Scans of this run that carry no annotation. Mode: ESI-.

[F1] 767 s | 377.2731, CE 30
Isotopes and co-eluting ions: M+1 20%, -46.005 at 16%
294.9034 : 100, 158.9734 : 63, 141.9783 : 52, 87.0709 : 50

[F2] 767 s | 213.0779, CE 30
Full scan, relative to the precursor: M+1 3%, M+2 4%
213.0778 : 100, 149.1158 : 9, 147.1000 : 4, 142.0038 : 2, 93.0527 : 2, 141.0007 : 1, 157.0152 : 1, 92.0493 : 1
136.0430 : 1, 156.0113 : 1, 137.0459 : 1, 148.1119 : 1

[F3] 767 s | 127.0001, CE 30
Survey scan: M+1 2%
94.0890 : 100, 94.3640 : 90, 82.5186 : 88, 109.3188 : 86

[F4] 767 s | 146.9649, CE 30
118.4548 : 100, 77.4171 : 97, 78.3303 : 96

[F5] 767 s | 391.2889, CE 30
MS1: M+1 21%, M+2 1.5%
331.2679 : 100, 217.5682 : 62, 201.2049 : 13, 101.4474 : 13, 70.3848 : 13, 111.6805 : 12, 83.1745 : 12

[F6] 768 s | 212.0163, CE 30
148.1122 : 100, 146.0966 : 42, 141.0005 : 27, 92.0493 : 25, 156.0113 : 19, 136.0426 : 17

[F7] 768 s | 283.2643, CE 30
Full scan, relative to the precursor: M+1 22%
283.2643 : 100, 200.9444 : 13, 158.9335 : 1, 118.9410 : 1, 88.9872 : 1, 88.0483 : 1

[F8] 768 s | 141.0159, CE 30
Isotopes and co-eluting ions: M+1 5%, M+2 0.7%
112.3169 : 100

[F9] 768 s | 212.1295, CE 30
148.1122 : 100, 146.0964 : 47, 141.0004 : 32, 92.0493 : 31, 136.0429 : 21, 156.0115 : 21

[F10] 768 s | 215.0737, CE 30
215.0735 : 100, 149.1156 : 9, 147.0995 : 5, 182.8584 : 4, 143.9999 : 1, 92.0491 : 1, 142.9964 : 1, 93.0526 : 1
139.8247 : 1

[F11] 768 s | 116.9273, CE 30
116.9272 : 100, 99.9246 : 23

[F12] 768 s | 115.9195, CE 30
115.9195 : 100, 99.9245 : 31, 89.0132 : 20

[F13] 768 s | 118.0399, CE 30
100.9247 : 100, 118.0388 : 38, 91.0288 : 30

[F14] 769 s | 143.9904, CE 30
91.1197 : 100

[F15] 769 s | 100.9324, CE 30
100.9324 : 100, 99.9246 : 57, 100.9664 : 1, 100.9530 : 1

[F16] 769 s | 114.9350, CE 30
114.9348 : 100, 97.9301 : 6

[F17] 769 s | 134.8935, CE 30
134.8936 : 100, 99.9243 : 1

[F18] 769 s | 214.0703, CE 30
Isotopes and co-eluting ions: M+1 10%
214.0697 : 100, 148.1124 : 11, 146.0965 : 5, 92.0494 : 3, 142.9958 : 3, 158.0069 : 2, 138.0387 : 2, 150.1179 : 1

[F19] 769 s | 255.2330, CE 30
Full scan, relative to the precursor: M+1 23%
255.2331 : 100, 217.9608 : 1, 217.9411 : 1

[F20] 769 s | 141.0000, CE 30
86.3109 : 100, 111.6755 : 99

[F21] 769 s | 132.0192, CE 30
77.0131 : 100, 91.0290 : 42, 72.7643 : 18

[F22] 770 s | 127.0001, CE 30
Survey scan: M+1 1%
104.7963 : 100

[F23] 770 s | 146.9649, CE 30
119.3078 : 100, 143.9382 : 100, 120.1775 : 93

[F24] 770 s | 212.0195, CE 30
148.1121 : 100, 146.0965 : 42, 141.0004 : 29, 92.0493 : 28, 136.0428 : 20, 156.0115 : 19, 134.0268 : 5

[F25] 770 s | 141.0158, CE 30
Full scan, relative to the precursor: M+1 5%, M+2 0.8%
141.0180 : 100, 99.5150 : 94, 78.8085 : 92, 94.5930 : 89

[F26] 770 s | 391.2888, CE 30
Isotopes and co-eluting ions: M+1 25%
215.6258 : 100, 331.2673 : 65, 193.9890 : 19, 188.4324 : 18, 240.0064 : 17

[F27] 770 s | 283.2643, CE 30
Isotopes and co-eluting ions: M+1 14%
283.2644 : 100, 200.9441 : 8, 224.9077 : 1, 118.9410 : 1, 202.7859 : 1, 274.8089 : 1, 162.9187 : 1

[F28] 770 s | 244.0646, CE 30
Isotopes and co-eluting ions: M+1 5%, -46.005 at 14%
115.9196 : 100, 100.9324 : 41, 158.9746 : 38, 184.0432 : 21, 217.9012 : 10, 185.9106 : 2, 116.9274 : 2

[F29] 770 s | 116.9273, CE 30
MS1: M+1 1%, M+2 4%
116.9272 : 100, 99.9246 : 22

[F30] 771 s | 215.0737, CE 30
215.0735 : 100, 149.1159 : 10, 182.8588 : 5, 147.0992 : 4, 93.0524 : 2, 143.9994 : 1, 142.9956 : 1, 159.0098 : 1

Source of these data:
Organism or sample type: Homo sapiens
Instrument: Thermo Q Exactive HF hybrid Orbitrap
This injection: method: reversed phase C18, negative mode; time: 12 days; genotype: HADHA mutant; mass range: lowmz; treatment: fatty acid supplementation; material: iPSC-derived cardiomyocytes
Dataset: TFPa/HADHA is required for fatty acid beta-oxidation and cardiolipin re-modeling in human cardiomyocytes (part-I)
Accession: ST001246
